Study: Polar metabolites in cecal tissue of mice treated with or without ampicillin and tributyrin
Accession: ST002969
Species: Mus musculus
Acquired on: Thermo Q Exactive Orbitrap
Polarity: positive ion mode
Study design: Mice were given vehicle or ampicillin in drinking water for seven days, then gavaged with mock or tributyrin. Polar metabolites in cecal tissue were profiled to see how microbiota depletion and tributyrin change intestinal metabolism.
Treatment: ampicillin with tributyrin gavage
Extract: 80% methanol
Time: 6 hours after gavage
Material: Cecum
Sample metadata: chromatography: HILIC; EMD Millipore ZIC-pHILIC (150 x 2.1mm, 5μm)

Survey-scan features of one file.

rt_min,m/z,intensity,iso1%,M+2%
14.77,510.087,1.2e5,33,-
14.77,530.189,1.0e5,19,-
14.77,778.182,9.3e4,22,23
14.77,648.188,8.2e4,31,-
14.77,544.631,7.9e4,50,-
14.79,115.086,5.8e5,-,-
14.79,72.978,5.2e5,-,-
14.79,124.059,4.7e5,-,-
14.79,158.092,3.2e5,-,-
14.79,351.198,2.6e5,-,-
14.79,250.092,2.0e5,-,-
14.79,417.160,1.9e5,-,-
14.79,200.103,1.9e5,-,-
14.79,255.107,1.6e5,-,-
14.79,351.662,1.5e5,-,-
14.79,401.140,1.2e5,-,-
14.79,244.191,1.1e5,-,-
14.79,164.074,1.1e5,-,-
14.79,246.181,9.5e4,-,-
14.79,158.154,8.6e4,-,-
14.79,240.087,7.9e4,-,-
14.80,473.120,4.2e5,14,-
14.80,455.116,3.0e5,18,7
14.80,695.133,2.3e5,23,-
14.80,592.256,1.9e5,24,-
14.80,720.232,1.7e5,30,13
14.80,525.169,9.7e4,19,-
14.82,268.103,5.0e5,-,-
14.82,102.128,4.6e5,-,-
14.82,160.073,2.7e5,-,-
14.82,374.066,2.6e5,-,-
14.82,149.082,2.5e5,-,-
14.82,245.104,2.1e5,-,-
14.82,198.085,1.6e5,-,-
14.82,342.139,1.4e5,-,-
14.82,145.049,1.4e5,-,-
14.82,420.162,1.4e5,-,-
14.82,144.066,1.2e5,-,-
14.82,230.125,1.2e5,-,-
14.82,127.039,1.2e5,-,-
14.82,253.111,9.9e4,-,-
14.82,386.146,9.9e4,-,-
14.82,98.060,9.7e4,-,-
14.82,96.044,9.5e4,-,-
14.82,100.039,8.8e4,-,-
14.82,126.055,8.0e4,-,-
14.82,97.076,8.0e4,-,-
14.83,460.183,1.9e5,-,-
14.83,848.134,9.8e4,34,24
14.85,251.070,7.7e5,11,-
14.85,133.097,6.1e5,-,-
14.85,434.187,4.6e5,-,-
14.85,439.142,3.8e5,21,-
14.85,97.028,2.6e5,-,-
14.85,325.113,2.5e5,-,-
14.85,112.050,2.2e5,-,-
14.85,343.123,2.2e5,-,-
14.85,85.028,1.6e5,-,-
14.85,400.081,1.4e5,-,-
14.85,125.071,1.2e5,-,-
14.85,241.155,1.0e5,-,-
14.85,100.050,9.6e4,-,-
14.85,323.697,8.6e4,-,-
14.85,121.105,8.3e4,-,-
14.85,115.123,7.9e4,-,-
14.86,443.135,2.7e5,18,-
14.86,532.089,1.2e5,19,-
14.86,618.205,1.1e5,27,-
14.88,204.087,2.5e5,-,-
14.88,298.097,2.1e5,-,-
14.88,192.050,1.7e5,-,-
14.88,163.060,1.6e5,-,-
14.89,523.147,2.5e5,15,-
14.89,724.244,1.5e5,31,12
14.89,564.214,1.1e5,-,-
14.91,72.979,5.1e5,-,-
14.91,247.165,1.0e5,-,-
14.91,205.118,7.9e4,-,-
14.92,450.178,5.1e5,19,4
14.92,655.154,1.8e5,25,6
14.92,449.182,1.3e5,-,-
14.92,483.187,1.0e5,25,-
14.94,177.039,1.5e5,-,-
14.94,89.079,8.4e4,-,-
14.94,175.083,8.3e4,-,-
14.95,503.187,1.9e5,-,-
14.95,655.310,8.0e4,60,-
14.97,219.097,8.2e5,-,-
14.97,205.082,7.7e5,-,-
14.97,292.156,6.9e5,14,-
14.97,76.020,2.8e5,-,-
14.97,291.160,2.1e5,-,-
14.97,206.048,1.8e5,-,-
14.97,137.610,1.3e5,-,-
14.97,290.080,8.5e4,-,-
14.98,519.179,7.4e5,22,9
15.00,330.073,7.8e5,-,-
15.00,76.021,7.8e5,-,-
15.00,233.059,6.0e5,-,-
15.00,346.047,4.8e5,-,-
15.00,276.119,4.0e5,-,-
15.00,162.022,2.8e5,-,-
15.00,245.059,2.1e5,-,-
15.00,425.044,1.9e5,-,-
15.00,100.021,1.6e5,-,-
15.00,370.134,1.3e5,-,-
15.00,58.558,1.3e5,-,-
15.00,195.123,1.1e5,-,-
15.00,142.032,9.9e4,-,-
15.01,637.158,1.1e5,25,-
15.07,84.044,7.7e5,-,-
15.07,98.984,3.4e5,-,-
15.07,150.058,1.1e5,-,-
15.10,812.260,2.7e5,34,13
15.10,531.137,1.9e5,18,-
15.10,798.241,1.6e5,30,16
15.13,59.073,9.5e5,-,-
15.13,183.991,2.4e5,-,-
15.13,513.140,4.5e5,17,3
15.13,482.198,1.0e5,21,-
15.16,124.999,7.2e5,-,-
15.16,56.050,2.5e5,-,-
15.16,637.312,3.9e5,103,-
15.16,529.114,1.3e5,22,10
15.16,478.487,1.2e5,-,-
15.16,550.206,8.4e4,19,-
15.19,259.092,5.0e5,-,-
15.19,395.161,3.3e5,-,-
15.20,538.531,9.6e5,74,-
15.20,719.041,1.6e5,-,-
15.20,474.174,1.4e5,21,-
15.20,478.236,1.2e5,11,-
15.20,446.152,1.0e5,-,-
15.22,59.073,8.9e5,-,-
15.22,206.055,5.6e5,-,-
15.22,60.081,5.3e5,-,-
15.22,98.984,5.0e5,-,-
15.22,414.236,1.6e5,-,-
15.22,288.075,1.2e5,-,-
15.23,539.282,3.3e5,-,-
15.23,534.176,1.2e5,25,-
15.25,360.150,5.8e5,-,-
15.25,58.064,4.2e5,-,-
15.25,72.081,2.8e5,-,-
15.25,156.042,1.4e5,-,-
15.25,151.686,1.3e5,-,-
15.26,718.707,3.8e5,4,-
15.28,56.050,5.5e5,-,-
15.28,246.061,2.8e5,-,-
15.29,548.172,1.6e5,19,-
15.31,149.058,9.9e5,-,-
15.31,131.034,4.8e5,-,-
15.31,222.029,3.8e5,-,-
15.31,136.064,2.4e5,-,-
15.31,158.118,1.7e5,-,-
15.31,131.047,1.3e5,-,-
15.32,490.177,7.1e5,20,6
15.32,571.235,1.3e5,-,-
15.32,490.226,1.0e5,-,-
15.34,303.247,3.5e5,-,-
15.34,139.098,2.2e5,-,-
15.34,132.065,1.5e5,-,-
15.34,261.194,1.2e5,-,-
15.37,249.108,3.9e5,-,-
15.37,365.105,3.1e5,-,-
15.41,262.151,4.6e5,-,-
15.41,275.171,3.4e5,-,-
15.41,172.060,3.3e5,-,-
15.41,247.165,2.4e5,-,-
15.41,710.224,2.5e5,24,-
15.41,606.269,1.1e5,29,-
15.44,233.149,6.4e5,-,-
15.44,56.050,4.5e5,-,-
15.44,159.076,1.5e5,-,-
15.44,313.114,1.5e5,-,-
15.44,245.077,1.5e5,-,-
15.44,381.079,1.4e5,-,-
15.44,133.061,1.3e5,-,-
15.44,262.104,1.0e5,-,-
15.44,454.209,1.7e5,21,-
15.47,165.088,3.4e5,-,-
15.47,289.162,3.3e5,-,-
15.47,256.093,2.3e5,-,-
15.47,186.053,1.4e5,-,-
15.47,238.092,8.1e4,-,-
15.47,715.208,8.1e4,28,-
15.50,115.086,5.9e5,-,-
15.50,145.119,4.0e5,-,-
15.50,148.097,1.2e5,-,-
15.50,395.161,9.2e4,-,-
15.50,337.160,8.6e4,-,-
15.50,812.260,2.7e5,34,13
15.50,736.712,1.8e5,130,-
15.50,778.315,1.6e5,35,14
15.50,471.182,1.4e5,20,105
15.50,688.242,1.3e5,26,-
15.53,120.065,7.4e5,-,-
15.53,274.103,6.5e5,12,-
15.53,309.165,1.7e5,-,-
15.53,143.081,9.0e4,-,-
15.53,576.258,4.0e5,35,-
15.53,470.144,3.9e5,20,-
15.53,710.252,3.4e5,26,-
15.53,709.255,1.4e5,-,-
15.53,444.152,8.4e4,-,-
15.56,325.113,7.4e5,17,-
15.56,180.086,4.6e5,-,-
15.56,343.123,4.0e5,-,-
15.56,163.060,3.6e5,-,-
15.56,292.102,2.9e5,-,-
15.56,219.097,2.4e5,-,-
15.56,285.119,2.4e5,-,-
15.56,234.145,2.3e5,-,-
15.56,282.118,2.3e5,-,-
15.56,335.064,2.3e5,-,-
15.56,157.080,2.0e5,-,-
15.56,218.125,1.6e5,-,-
15.56,345.105,1.6e5,-,-
15.56,400.147,1.2e5,-,-
15.56,314.134,1.2e5,-,-
15.56,198.097,1.0e5,-,-
15.56,115.123,8.5e4,-,-
15.56,666.245,6.7e5,25,8
15.56,548.199,5.5e5,22,6
15.56,504.192,2.2e5,-,-
15.56,626.176,1.9e5,27,-
15.56,547.203,1.6e5,-,-
15.56,737.381,1.4e5,-,-
15.56,448.192,9.9e4,19,-
15.56,530.189,9.3e4,-,-
15.58,306.129,7.8e5,12,-
15.58,428.176,6.9e5,16,-
15.58,85.028,4.7e5,-,-
15.58,187.019,3.7e5,-,-
15.58,98.060,3.4e5,-,-
15.58,261.156,3.2e5,-,-
15.58,97.028,3.0e5,-,-
15.58,127.039,2.9e5,-,-
15.58,145.049,2.8e5,-,-
15.58,202.071,2.6e5,-,-
15.58,252.108,1.7e5,-,-
15.58,318.129,1.4e5,-,-
15.58,150.058,1.2e5,-,-
15.58,278.123,1.2e5,-,-
15.58,201.087,8.1e4,-,-
15.59,505.176,7.8e5,20,6
15.59,487.166,2.3e5,18,-
15.59,480.183,2.3e5,19,-
15.59,773.212,1.3e5,-,-
15.59,447.092,8.3e4,24,-
15.61,74.024,9.9e5,-,-
15.61,271.104,4.1e5,-,-
15.61,342.139,2.9e5,-,-
15.61,135.042,1.3e5,-,-
15.61,109.028,8.6e4,-,-
15.61,157.097,8.0e4,-,-
15.61,194.103,8.0e4,-,-
15.62,476.161,3.1e5,18,-
15.62,768.257,2.1e5,27,-
15.62,608.239,1.2e5,25,-
15.62,643.224,1.1e5,23,-
15.62,462.145,1.1e5,30,-
15.62,776.204,1.0e5,39,-
15.64,157.061,4.1e5,-,-
15.64,92.046,1.8e5,-,-
15.64,235.092,1.5e5,-,-
15.64,70.029,1.3e5,-,-
15.65,519.193,3.4e5,20,7
15.65,515.111,1.3e5,-,-
15.65,456.200,9.8e4,-,-
15.65,594.170,9.1e4,25,-
15.67,139.055,1.0e6,-,-
15.67,384.115,9.5e5,12,-
15.67,232.140,5.0e5,11,-
15.67,292.114,2.6e5,-,-
15.67,245.061,2.2e5,-,-
15.67,219.134,1.4e5,-,-
15.67,111.055,1.4e5,-,-
15.67,175.071,1.4e5,-,-
15.67,304.187,1.1e5,-,-
15.67,233.077,9.4e4,-,-
15.67,372.151,9.0e4,-,-
15.67,251.150,8.5e4,-,-
15.68,511.097,1.0e5,18,-
15.70,158.045,3.7e5,-,-
15.70,129.066,1.7e5,-,-
15.70,275.052,1.3e5,-,-
15.70,178.071,1.0e5,-,-
15.71,541.174,3.3e5,22,-
15.71,557.148,1.8e5,22,-
15.71,442.192,9.4e4,21,-
15.73,289.150,2.5e5,-,-
15.73,328.125,1.1e5,-,-
15.73,188.128,1.1e5,-,-
15.73,304.150,9.6e4,-,-
15.74,454.149,4.9e5,17,-
15.76,247.129,1.8e5,-,-
15.76,260.155,1.8e5,-,-
15.76,261.145,1.6e5,-,-
15.76,280.103,1.5e5,-,-
15.76,281.103,9.2e4,-,-
15.77,457.167,8.5e5,19,4
15.77,536.219,3.4e5,22,7
15.77,705.185,2.3e5,28,13
15.77,439.156,1.6e5,21,-
15.77,448.204,1.0e5,-,-
15.77,508.179,9.0e4,24,-
15.80,86.060,7.9e5,-,-
15.80,275.135,4.5e5,-,-
15.80,220.082,3.1e5,11,-
15.80,306.058,2.9e5,-,-
15.80,249.108,1.6e5,-,-
15.80,247.092,1.5e5,-,-
15.80,303.130,1.1e5,-,-
15.80,268.152,1.0e5,-,-
15.80,187.108,8.6e4,-,-
15.80,685.260,1.2e5,36,7
15.83,272.088,3.4e5,-,-
15.83,265.072,2.7e5,-,-
15.83,199.017,2.6e5,-,-
15.83,302.063,2.6e5,-,-
15.83,190.047,1.5e5,-,-
15.83,446.133,8.7e4,21,-
15.86,140.011,2.5e5,-,-
15.86,249.054,2.5e5,-,-
15.86,195.003,2.4e5,-,-
15.86,188.055,1.2e5,-,-
15.86,204.134,1.1e5,-,-
15.86,345.034,1.0e5,-,-
15.89,120.065,8.2e5,-,-
15.89,88.112,5.4e5,-,-
15.89,102.128,4.7e5,-,-
15.89,305.145,4.2e5,-,-
15.89,282.099,3.6e5,-,-
15.89,72.979,2.1e5,-,-
15.89,284.053,1.7e5,-,-
15.89,56.050,1.5e5,-,-
15.89,354.139,8.4e4,-,-
15.90,560.080,9.2e5,17,4
15.90,497.058,9.8e4,16,-
15.90,478.159,8.4e4,19,-
15.92,295.113,3.8e5,-,-
15.92,315.080,1.8e5,-,-
15.92,333.140,1.4e5,-,-
15.92,234.097,9.2e4,-,-
15.93,600.225,1.1e5,25,-
15.95,293.098,8.4e5,10,-
15.95,325.043,6.0e5,13,-
15.95,116.070,4.8e5,-,-
15.96,450.019,1.7e5,11,-
15.96,752.073,9.7e4,23,-
15.96,465.993,9.0e4,9,-
15.96,519.179,9.0e4,-,-
15.99,185.128,5.5e5,28,-
15.99,369.249,4.7e5,21,-
15.99,204.154,4.3e5,-,-
15.99,260.053,3.1e5,-,-
15.99,144.102,3.0e5,-,-
15.99,176.067,2.1e5,-,-
15.99,280.674,1.3e5,37,-
15.99,381.150,9.7e4,-,-
15.99,191.111,8.2e4,-,-
15.99,855.066,2.6e5,25,8
16.02,639.124,1.7e5,21,6
16.02,536.079,1.1e5,14,-
16.05,262.103,5.9e5,10,12
16.05,381.100,3.7e5,-,-
16.05,397.074,2.9e5,-,-
16.05,214.647,2.0e5,26,-
16.05,353.134,1.8e5,-,-
16.05,250.092,9.1e4,-,-
16.05,133.049,8.9e4,-,-
16.05,462.182,1.3e5,18,12
16.05,549.178,1.1e5,21,-
16.08,359.118,3.6e5,-,-
16.08,296.064,2.5e5,-,-
16.09,850.108,3.3e5,22,6
16.09,705.863,1.5e5,-,-
16.09,456.165,9.1e4,-,-
16.11,205.155,5.2e5,12,-
16.11,376.145,5.2e5,-,-
16.11,179.055,3.2e5,-,-
16.11,277.139,2.2e5,-,-
16.11,395.109,1.9e5,-,-
16.11,319.125,1.1e5,-,-
16.11,199.132,1.1e5,-,-
16.11,405.068,9.0e4,-,-
16.12,519.127,4.0e5,17,4
16.12,570.155,2.5e5,18,4
16.12,705.612,1.1e5,116,-
16.12,656.098,9.9e4,14,-
16.12,559.107,8.3e4,-,-
16.14,213.040,8.1e5,-,-
16.14,72.978,3.8e5,-,-
16.14,219.134,3.6e5,-,-
16.14,325.102,3.4e5,-,-
16.14,235.092,3.1e5,-,-
16.14,234.025,2.9e5,-,-
16.14,290.020,2.6e5,-,-
16.14,194.032,2.3e5,-,-
